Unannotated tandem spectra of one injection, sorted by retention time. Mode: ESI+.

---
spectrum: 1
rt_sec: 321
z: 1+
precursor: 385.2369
mass_to_charge: [385.237, 367.226, 231.138, 321.221, 349.215, 213.127, 331.205, 173.096, 161.096, 185.132, 131.085, 135.080, 147.080, 225.127, 121.065, 159.080, 171.080, 101.060, 147.117, 227.142, 243.137, 309.184, 339.232, 163.111, 181.122, 291.173, 161.132, 99.044, 149.096, 175.111, 145.101, 143.085, 307.205, 123.080, 137.096, 133.101]
abundance: [100, 53, 20, 17, 14, 13, 6, 5, 4, 3, 3, 3, 2, 2, 2, 2, 2, 2, 2, 2, 2, 2, 2, 1, 1, 1, 1, 1, 1, 1, 1, 1, 1, 1, 1, 1]

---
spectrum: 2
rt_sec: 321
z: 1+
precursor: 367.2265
mass_to_charge: [367.226, 321.221, 231.138, 349.215, 185.132, 173.096, 331.205, 225.127, 213.127, 161.132, 147.117, 309.185, 149.096, 227.142, 171.080, 147.080, 121.065, 135.080, 155.070, 237.128, 161.096, 291.174, 145.101, 131.085, 99.044, 107.086, 159.080, 239.143, 199.111, 267.174, 197.132, 211.111, 195.117, 95.086, 187.148, 119.086]
abundance: [100, 59, 49, 20, 18, 13, 9, 7, 6, 6, 5, 4, 4, 4, 4, 4, 4, 4, 3, 3, 3, 3, 3, 3, 3, 3, 3, 2, 2, 2, 2, 2, 2, 2, 2, 2]

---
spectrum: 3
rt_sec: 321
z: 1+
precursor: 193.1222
mass_to_charge: [133.101, 193.123, 147.117, 175.112, 105.070, 175.148, 119.086, 133.065, 91.055, 107.086, 109.066, 81.071, 95.086, 93.071, 157.101, 151.112, 137.060, 135.117, 135.081, 109.101, 107.960, 151.076, 149.132, 79.055, 161.060, 165.128, 137.096, 119.050, 120.053, 97.065, 107.050, 99.081]
abundance: [100, 72, 69, 46, 25, 23, 22, 19, 17, 16, 16, 16, 13, 13, 13, 12, 8, 7, 7, 7, 6, 5, 5, 5, 4, 4, 4, 4, 4, 3, 3, 3]

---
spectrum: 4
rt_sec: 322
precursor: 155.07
mass_to_charge: [95.050, 155.070, 127.075, 125.060, 113.964, 97.065, 123.044, 131.974, 81.034, 112.052, 96.057, 79.055, 124.052, 90.948]
abundance: [100, 39, 22, 12, 11, 9, 4, 4, 3, 3, 3, 1, 1, 1]

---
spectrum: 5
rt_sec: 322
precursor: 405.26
mass_to_charge: [369.242, 306.095, 351.231, 405.264, 278.100, 387.251, 333.221, 359.158, 341.247, 323.237, 305.092, 277.096, 151.075, 359.258, 260.090, 305.225, 81.070, 119.086, 145.101, 311.200, 121.101, 95.086, 241.159, 123.080, 109.101, 269.191, 369.314, 245.154, 159.117, 175.148, 309.221, 227.143, 191.107, 388.285, 135.117, 359.200]
abundance: [100, 88, 81, 75, 74, 48, 37, 30, 26, 25, 22, 20, 13, 12, 9, 5, 5, 5, 5, 5, 5, 4, 4, 4, 4, 4, 4, 4, 4, 4, 3, 3, 3, 3, 3, 3]

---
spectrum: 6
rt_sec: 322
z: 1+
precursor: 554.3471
mass_to_charge: [554.347, 309.257, 355.262, 182.081, 536.337, 337.252, 136.076, 373.274, 145.101, 508.342, 518.329, 319.243, 149.133, 165.055, 245.153, 215.180, 201.164, 199.149, 163.148, 147.117, 327.265, 95.086, 209.133, 161.132, 213.163, 107.086, 89.060, 229.157, 166.086, 81.070, 225.163, 121.102, 227.180, 120.081, 189.163, 133.101]
abundance: [100, 47, 29, 29, 24, 14, 13, 11, 9, 8, 6, 5, 4, 3, 3, 3, 3, 3, 1, 1, 1, 1, 1, 1, 1, 1, 1, 1, 1, 1, 1, 1, 1, 1, 1, 1]

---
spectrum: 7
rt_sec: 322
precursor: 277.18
mass_to_charge: [137.060, 277.179, 231.174, 135.117, 111.044, 249.184, 121.101, 107.086, 203.179, 95.086, 147.116, 81.070, 93.070, 163.111, 259.205, 175.111, 149.132, 133.101, 213.163, 109.102, 161.096, 145.101, 149.096, 179.107, 165.091, 151.075, 119.086, 79.055, 123.117, 175.148, 193.122, 161.132, 151.112, 159.117, 137.132, 123.044]
abundance: [100, 40, 23, 18, 16, 15, 14, 11, 10, 10, 10, 10, 8, 8, 8, 7, 7, 6, 6, 5, 5, 5, 5, 5, 4, 4, 4, 4, 4, 4, 4, 4, 4, 4, 3, 3]

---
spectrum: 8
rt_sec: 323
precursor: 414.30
mass_to_charge: [414.297, 339.268, 321.257, 76.040, 201.163, 158.081, 215.179, 175.148, 161.132, 149.132, 135.117, 189.164, 216.105, 147.117, 238.145, 177.127, 379.210, 252.159, 157.122, 81.070, 121.101, 396.295, 109.101, 332.219, 107.085, 159.116, 95.086, 185.131, 243.209, 139.111, 187.147, 229.157, 213.162, 133.100, 203.178, 85.065]
abundance: [100, 26, 15, 12, 11, 10, 8, 6, 6, 5, 4, 4, 3, 3, 3, 3, 3, 3, 3, 3, 3, 3, 3, 3, 2, 2, 2, 2, 2, 2, 2, 2, 2, 2, 2, 2]

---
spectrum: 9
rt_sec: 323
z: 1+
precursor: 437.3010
mass_to_charge: [419.290, 401.279, 112.076, 437.299, 129.102, 273.184, 245.190, 342.242, 204.174, 267.207, 81.070, 147.080, 175.075, 151.075, 147.113, 359.268, 95.086, 189.127, 255.173, 97.102, 107.086, 227.179, 125.096, 383.260, 109.102, 187.148, 149.132, 191.106, 157.101, 185.096, 163.075, 185.132, 165.091, 339.229, 123.117, 79.055]
abundance: [100, 64, 21, 17, 17, 7, 7, 6, 4, 4, 4, 4, 3, 2, 2, 2, 2, 2, 2, 2, 2, 2, 1, 1, 1, 1, 1, 1, 1, 1, 1, 1, 1, 1, 1, 1]

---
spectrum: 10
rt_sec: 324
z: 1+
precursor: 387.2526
mass_to_charge: [369.242, 323.237, 351.231, 387.252, 333.221, 97.065, 147.080, 109.065, 173.096, 145.101, 305.226, 199.148, 209.132, 227.143, 293.189, 121.065, 311.200, 211.148, 235.169, 227.178, 209.153, 95.086, 177.127, 213.163, 123.080, 161.096, 187.112, 223.148, 197.132, 147.117, 309.220, 315.211, 163.111, 133.101, 215.143, 195.117]
abundance: [100, 58, 29, 19, 11, 10, 9, 7, 7, 4, 4, 4, 3, 3, 3, 3, 2, 2, 2, 2, 2, 2, 2, 2, 2, 2, 2, 2, 2, 1, 1, 1, 1, 1, 1, 1]

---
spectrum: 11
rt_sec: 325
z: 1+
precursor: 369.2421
mass_to_charge: [323.236, 369.242, 351.231, 147.080, 333.221, 173.096, 305.225, 145.101, 199.148, 97.065, 209.132, 109.065, 209.153, 95.086, 227.143, 213.164, 121.065, 211.148, 161.096, 227.178, 223.148, 163.112, 197.132, 235.169, 187.111, 293.190, 159.117, 177.127, 107.086, 147.117, 123.080, 133.101, 195.119, 191.143, 195.135, 81.070]
abundance: [100, 99, 36, 25, 14, 14, 10, 10, 9, 8, 6, 6, 6, 5, 4, 4, 4, 4, 4, 4, 4, 4, 3, 3, 3, 3, 3, 3, 2, 2, 2, 2, 2, 2, 2, 2]

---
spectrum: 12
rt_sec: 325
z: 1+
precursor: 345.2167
mass_to_charge: [345.216, 285.196, 284.201, 147.055, 219.076, 141.055, 146.060, 206.068, 207.076, 155.071, 205.061, 216.065, 328.192, 327.203, 172.039, 99.044, 95.050, 139.039, 161.071, 299.208, 327.236]
abundance: [100, 31, 11, 6, 5, 4, 3, 3, 3, 2, 2, 1, 1, 1, 1, 1, 1, 1, 1, 1, 1]

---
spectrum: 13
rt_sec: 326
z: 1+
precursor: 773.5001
mass_to_charge: [369.242, 387.252, 323.236, 351.232, 333.221, 97.065, 305.225, 109.065, 209.133, 145.101, 199.148, 173.096, 147.080, 311.199, 293.189]
abundance: [100, 79, 30, 15, 5, 3, 3, 3, 2, 2, 1, 1, 1, 1, 1]

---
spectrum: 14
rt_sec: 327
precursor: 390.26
mass_to_charge: [372.252, 354.245, 326.246, 324.240, 336.236, 370.245, 97.067, 352.234, 109.067, 98.071, 325.243, 334.224, 110.071, 133.104, 97.060, 314.212, 193.125, 306.230, 308.238, 313.167, 210.138, 318.228, 296.204, 146.107, 145.104, 228.148, 95.088, 355.260, 175.114, 224.153, 151.114, 200.153, 309.260, 216.147, 177.129, 253.217]
abundance: [100, 34, 33, 19, 13, 12, 8, 6, 5, 5, 5, 4, 3, 3, 2, 2, 2, 2, 2, 2, 2, 2, 2, 2, 2, 2, 2, 2, 2, 2, 1, 1, 1, 1, 1, 1]

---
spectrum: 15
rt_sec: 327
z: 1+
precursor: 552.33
mass_to_charge: [552.332, 182.081, 325.252, 371.257, 506.326, 136.076, 534.321, 353.247, 147.117, 165.054, 335.236, 307.243, 145.101, 165.127, 516.318, 161.132, 89.060, 213.164, 243.137, 199.148, 211.148, 245.154, 317.227, 185.133, 133.101]
abundance: [100, 35, 34, 21, 19, 14, 11, 11, 8, 6, 5, 4, 3, 2, 1, 1, 1, 1, 1, 1, 1, 1, 1, 1, 1]

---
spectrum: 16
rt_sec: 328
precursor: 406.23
mass_to_charge: [406.225, 369.242, 323.237, 387.252, 351.231, 371.252, 370.245, 325.249, 388.254, 389.260, 397.221, 333.220, 97.065, 324.239, 352.234, 353.244, 145.101, 109.065, 109.101, 95.085, 209.152, 191.143, 397.723, 107.086, 374.287, 199.148, 305.226, 81.071, 227.143, 259.166, 161.132, 388.718, 209.133, 211.147, 311.202, 334.223]
abundance: [100, 71, 49, 23, 21, 12, 12, 10, 10, 9, 8, 7, 7, 6, 5, 4, 2, 2, 2, 2, 2, 2, 2, 2, 2, 2, 2, 2, 2, 1, 1, 1, 1, 1, 1, 1]

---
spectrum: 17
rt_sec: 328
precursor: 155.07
mass_to_charge: [95.050, 155.070, 127.075, 125.060, 97.065, 113.964, 131.974, 123.044, 112.052, 81.034, 96.057, 90.948, 79.055, 140.047, 111.044, 124.052]
abundance: [100, 41, 24, 12, 10, 8, 4, 4, 4, 3, 3, 2, 1, 1, 1, 1]

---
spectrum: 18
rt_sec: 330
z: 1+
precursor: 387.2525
mass_to_charge: [369.242, 323.236, 387.253, 351.231, 333.221, 97.065, 109.065, 311.200, 305.225, 293.190, 209.132, 199.148, 227.142, 211.149, 123.080, 227.178, 255.174, 315.213, 163.112, 215.144, 173.096, 197.132, 145.101, 351.273, 195.118, 183.117]
abundance: [100, 51, 26, 23, 9, 7, 7, 5, 4, 4, 4, 4, 3, 3, 2, 2, 2, 1, 1, 1, 1, 1, 1, 1, 1, 1]

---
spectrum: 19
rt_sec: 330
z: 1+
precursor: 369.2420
mass_to_charge: [369.242, 323.236, 351.231, 333.220, 145.101, 199.148, 305.225, 97.065, 209.132, 109.065, 197.132, 227.143, 311.200, 163.111, 213.163, 293.189, 211.148, 95.085, 147.080, 223.148, 123.080, 147.116, 227.179, 259.169, 171.116, 173.095, 315.209, 233.153, 195.116, 265.195, 121.064, 159.116, 215.142, 185.132, 133.100, 177.127]
abundance: [100, 90, 32, 12, 9, 8, 8, 8, 6, 5, 4, 4, 3, 3, 3, 3, 3, 3, 3, 2, 2, 2, 2, 2, 2, 2, 2, 2, 2, 2, 2, 2, 2, 2, 2, 2]

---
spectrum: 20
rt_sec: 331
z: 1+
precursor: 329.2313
mass_to_charge: [293.211, 311.221, 275.200, 265.216, 257.189, 153.091, 167.106, 247.205, 121.102, 95.086, 81.071, 239.179, 109.101, 229.195, 133.101, 147.117, 135.117, 93.071, 145.101, 139.112, 107.086, 149.132, 131.086, 173.117, 203.128, 159.117, 119.086, 177.126, 171.117, 149.096, 97.102, 173.131]
abundance: [100, 40, 39, 11, 6, 5, 5, 4, 3, 3, 3, 3, 3, 3, 3, 2, 2, 2, 2, 2, 2, 2, 2, 2, 1, 1, 1, 1, 1, 1, 1, 1]

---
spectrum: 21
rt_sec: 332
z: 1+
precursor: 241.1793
mass_to_charge: [241.179, 141.127, 181.158, 81.070, 123.117, 121.101, 177.164, 223.169, 95.086, 107.086, 187.148, 163.148, 135.117, 109.101, 93.070, 199.169, 205.158, 83.086, 97.101, 111.044, 195.174, 79.055, 85.065, 111.081, 83.050, 97.065, 145.101, 99.081, 129.055, 147.117, 125.096, 161.132, 139.075, 131.085, 111.117, 95.049]
abundance: [100, 42, 34, 14, 9, 9, 9, 8, 7, 5, 5, 4, 4, 4, 4, 4, 3, 3, 3, 3, 3, 2, 1, 1, 1, 1, 1, 1, 1, 1, 1, 1, 1, 1, 1, 1]

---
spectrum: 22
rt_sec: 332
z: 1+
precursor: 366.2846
mass_to_charge: [171.138, 172.141, 366.283, 321.226, 348.219, 133.085, 89.060]
abundance: [100, 92, 12, 7, 2, 2, 1]

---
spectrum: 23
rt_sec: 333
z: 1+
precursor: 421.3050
mass_to_charge: [403.294, 421.303, 114.091, 131.118, 344.258, 255.174, 273.184, 245.190, 385.316, 367.299, 361.282, 81.071, 95.086, 403.248, 112.076, 109.102, 227.180, 253.157, 157.098, 385.236, 147.081, 107.086, 367.229, 135.117, 175.076, 133.102, 147.117, 349.290, 292.227, 247.206, 229.195, 121.102, 93.071, 185.096, 345.263, 97.065]
abundance: [100, 26, 18, 10, 10, 9, 8, 7, 6, 5, 5, 4, 4, 3, 3, 3, 3, 3, 3, 3, 3, 2, 2, 2, 2, 2, 2, 2, 2, 2, 2, 1, 1, 1, 1, 1]

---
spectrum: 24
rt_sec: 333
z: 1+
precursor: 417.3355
mass_to_charge: [417.337, 399.327, 381.316, 109.101, 95.086, 273.221, 159.116, 81.070, 271.206, 147.117, 363.306, 255.210, 289.216, 121.102, 253.196, 135.117, 133.101, 161.132, 287.201, 85.065, 233.189, 125.096, 145.101, 381.278, 201.165, 399.288, 199.148, 113.096, 187.148, 213.164, 173.133, 107.086, 363.267, 299.236, 221.190, 175.148]
abundance: [100, 52, 45, 12, 10, 9, 9, 8, 8, 7, 6, 6, 6, 5, 5, 5, 5, 5, 5, 4, 4, 4, 4, 4, 4, 4, 4, 4, 4, 4, 4, 4, 4, 4, 3, 3]

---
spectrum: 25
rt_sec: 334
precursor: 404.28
mass_to_charge: [322.252, 368.258, 386.270, 350.248, 404.280, 332.237, 145.101, 340.266, 125.096, 342.278, 199.148, 305.225, 246.185, 159.117, 294.220, 147.116, 308.236, 135.080, 252.175, 209.131, 387.256, 351.232, 340.232, 256.170, 107.086, 228.175, 133.101, 119.086, 333.219, 306.222, 109.102, 161.132, 185.132, 213.163, 369.242, 249.163]
abundance: [100, 90, 76, 71, 57, 21, 16, 14, 12, 9, 9, 8, 7, 6, 6, 5, 5, 5, 5, 4, 4, 4, 4, 4, 4, 4, 3, 3, 3, 3, 3, 3, 3, 3, 3, 3]

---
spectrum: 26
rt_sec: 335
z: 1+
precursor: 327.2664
mass_to_charge: [327.268, 309.258, 161.132, 147.117, 215.179, 133.086, 201.164, 89.060, 149.132, 199.148, 227.179, 121.101, 159.117, 175.148, 163.148, 109.101, 107.086, 213.164, 95.086, 133.101, 135.117, 291.195, 189.163, 187.148, 145.101, 119.086, 286.120, 297.122, 309.124, 93.070, 291.231, 105.070, 123.117, 81.070, 177.112, 217.158]
abundance: [100, 23, 13, 7, 5, 5, 4, 4, 4, 2, 2, 2, 2, 2, 2, 2, 2, 2, 2, 2, 2, 1, 1, 1, 1, 1, 1, 1, 1, 1, 1, 1, 1, 1, 1, 1]

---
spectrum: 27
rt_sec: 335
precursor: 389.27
mass_to_charge: [389.268, 371.257, 353.247, 335.236, 97.065, 109.065, 325.252, 317.226, 123.080, 177.127, 229.158, 257.190, 211.148, 159.117, 275.202, 121.065, 307.241, 239.179, 225.163, 83.050, 243.174, 95.086, 311.201, 185.132, 213.163, 147.117, 121.101, 277.195, 289.217, 81.070, 133.101, 287.200, 227.143, 263.200, 295.206, 175.111]
abundance: [100, 35, 24, 13, 12, 11, 3, 2, 2, 2, 2, 2, 2, 1, 1, 1, 1, 1, 1, 1, 1, 1, 1, 1, 1, 1, 1, 1, 1, 1, 1, 1, 1, 1, 1, 1]

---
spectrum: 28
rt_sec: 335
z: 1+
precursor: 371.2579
mass_to_charge: [371.258, 353.247, 335.236, 109.065, 97.065, 317.226, 123.081, 229.158, 257.189, 211.148, 235.169, 295.205, 243.174, 277.195, 185.132, 239.179, 225.163, 255.174, 227.143, 261.186, 241.158, 95.086, 275.202, 245.191, 223.148, 147.116, 121.064, 325.249, 213.163, 159.116, 177.127, 161.096, 263.200, 81.070, 83.050, 209.132]
abundance: [100, 48, 23, 9, 5, 4, 3, 3, 3, 2, 2, 2, 2, 2, 2, 2, 2, 2, 2, 1, 1, 1, 1, 1, 1, 1, 1, 1, 1, 1, 1, 1, 1, 1, 1, 1]

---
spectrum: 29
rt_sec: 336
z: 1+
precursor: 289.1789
mass_to_charge: [191.106, 151.075, 289.180, 163.075, 271.169, 177.091, 203.107, 189.091, 109.101, 95.086, 215.106, 151.111, 205.122, 261.185, 175.075, 139.112, 81.070, 123.117, 135.080, 193.086, 107.086, 165.091, 256.146, 133.101, 229.123, 121.101, 201.091, 217.122, 243.174, 93.070, 231.138, 85.065, 83.086, 127.112, 171.138]
abundance: [100, 63, 44, 42, 32, 18, 13, 13, 9, 8, 8, 7, 7, 6, 6, 5, 5, 4, 4, 4, 3, 3, 2, 2, 2, 2, 2, 2, 2, 2, 2, 2, 2, 2, 1]

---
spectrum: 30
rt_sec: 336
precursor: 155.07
mass_to_charge: [95.050, 155.070, 127.075, 125.060, 113.964, 97.065, 131.974, 123.044, 112.052, 81.034, 96.057, 111.044, 79.055, 99.044]
abundance: [100, 40, 22, 12, 11, 10, 5, 4, 4, 3, 3, 1, 1, 1]

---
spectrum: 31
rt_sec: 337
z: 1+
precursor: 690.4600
mass_to_charge: [171.138, 690.462, 133.086, 89.060, 673.436, 177.112, 303.216, 215.164, 87.044, 221.138]
abundance: [100, 17, 13, 13, 8, 5, 3, 3, 1, 1]

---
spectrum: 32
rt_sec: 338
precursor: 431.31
mass_to_charge: [413.305, 431.314, 133.065, 395.295, 390.272, 269.190, 377.287, 297.133, 367.299, 171.138, 287.199, 95.086, 159.117, 145.101, 109.101, 235.169, 271.205, 99.081, 255.210, 227.179, 253.195, 81.070, 213.164, 147.117, 107.086, 133.101, 119.086, 241.195, 161.132, 201.164, 199.148, 257.189, 121.101, 357.243, 105.070, 113.096]
abundance: [100, 38, 35, 32, 21, 10, 10, 9, 7, 5, 5, 5, 5, 4, 4, 4, 4, 4, 4, 4, 4, 4, 4, 4, 3, 3, 3, 3, 3, 3, 3, 3, 3, 3, 3, 3]

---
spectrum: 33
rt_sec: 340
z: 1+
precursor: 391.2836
mass_to_charge: [149.023, 355.262, 373.273, 337.252, 167.034, 391.283, 327.267, 309.257, 319.242, 159.116, 215.179, 161.132, 145.101, 133.101, 199.148, 147.117, 107.085, 247.169, 213.164, 151.112, 149.132, 113.133, 173.132, 121.101, 95.086, 81.070, 135.117, 201.163, 279.158, 109.065, 227.179, 259.169, 207.138, 193.122, 171.138, 227.143]
abundance: [100, 77, 48, 25, 24, 23, 14, 9, 6, 5, 5, 4, 4, 4, 3, 3, 3, 3, 3, 3, 2, 2, 2, 2, 2, 2, 2, 2, 2, 2, 2, 2, 2, 2, 2, 2]

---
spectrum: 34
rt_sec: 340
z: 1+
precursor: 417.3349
mass_to_charge: [381.315, 399.326, 417.336, 363.304, 109.101, 251.179, 271.205, 211.148, 255.210, 253.195, 281.225, 299.236, 273.221, 81.069, 95.085, 85.064, 149.132, 159.117, 209.133, 145.101, 135.117, 287.199, 201.164, 283.241, 161.132, 199.148, 169.101, 213.164, 147.117, 113.096, 127.112, 241.195, 107.084, 187.148, 133.101, 175.148]
abundance: [100, 67, 47, 23, 14, 12, 11, 11, 10, 8, 8, 8, 8, 8, 7, 7, 6, 6, 5, 5, 5, 5, 5, 5, 5, 4, 4, 4, 4, 4, 4, 4, 4, 4, 4, 3]

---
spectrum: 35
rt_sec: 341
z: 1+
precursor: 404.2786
mass_to_charge: [369.242, 323.236, 387.252, 351.231, 171.138, 305.226, 333.221, 145.101, 172.141, 89.060, 133.086, 386.272, 243.138, 368.258, 199.148, 147.117, 299.199, 322.254, 253.194, 345.261, 209.132]
abundance: [100, 37, 32, 25, 6, 5, 5, 4, 3, 3, 2, 2, 2, 2, 1, 1, 1, 1, 1, 1, 1]

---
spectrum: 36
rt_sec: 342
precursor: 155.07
mass_to_charge: [95.050, 155.070, 127.075, 125.060, 97.065, 113.964, 123.044, 131.974, 112.052, 81.034, 96.057, 79.055, 90.948, 124.052, 140.046, 81.070, 111.044, 109.065]
abundance: [100, 39, 23, 12, 11, 9, 4, 4, 3, 3, 3, 2, 2, 1, 1, 1, 1, 1]

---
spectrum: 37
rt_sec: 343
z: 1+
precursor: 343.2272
mass_to_charge: [121.065, 269.190, 325.216, 135.117, 297.221, 163.148, 307.205, 173.096, 135.080, 147.080, 161.096, 267.174, 205.158, 161.132, 217.159, 133.101, 109.101, 325.252, 149.132, 95.086, 81.070, 191.143, 209.154, 147.116, 159.116, 121.101, 107.086, 240.231, 187.111, 175.111, 105.070, 93.071, 307.238, 123.117, 145.101, 159.080]
abundance: [100, 49, 39, 35, 29, 21, 15, 10, 9, 9, 9, 8, 7, 5, 5, 5, 5, 4, 4, 4, 4, 4, 3, 3, 3, 3, 3, 3, 3, 3, 3, 3, 2, 1, 1, 1]

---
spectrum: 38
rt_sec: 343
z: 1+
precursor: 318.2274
mass_to_charge: [163.148, 241.179, 181.158, 81.070, 107.086, 99.081, 85.065, 121.101, 123.117, 95.086, 83.086, 109.101, 93.070, 135.117, 97.101, 137.132, 139.112, 113.060]
abundance: [100, 42, 40, 8, 8, 7, 7, 5, 5, 4, 3, 3, 2, 2, 2, 2, 2, 1]

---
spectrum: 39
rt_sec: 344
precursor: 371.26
mass_to_charge: [325.252, 371.258, 353.247, 215.179, 335.236, 231.174, 229.159, 261.185, 243.174, 213.163, 307.242, 211.148, 107.086, 123.080, 225.163, 95.086, 147.117, 109.101, 119.086, 199.148, 317.225, 121.101, 161.132, 133.101, 217.159, 145.101, 159.117, 311.200, 173.132, 149.096, 201.163, 295.206, 149.132, 163.112, 215.143, 93.070]
abundance: [100, 45, 40, 23, 16, 6, 5, 5, 5, 5, 4, 4, 4, 3, 3, 3, 3, 3, 3, 3, 2, 2, 2, 2, 2, 2, 2, 2, 2, 2, 2, 2, 2, 1, 1, 1]

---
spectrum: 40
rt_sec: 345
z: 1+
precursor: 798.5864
mass_to_charge: [391.284, 373.273, 355.262, 309.257, 408.310, 337.252]
abundance: [100, 45, 21, 14, 8, 5]

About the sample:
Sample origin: Homo sapiens
Acquired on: Q Exactive
Study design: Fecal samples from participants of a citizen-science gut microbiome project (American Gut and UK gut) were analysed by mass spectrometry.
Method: Q Exactive
Material: feces
Title: AMG SeedGrant
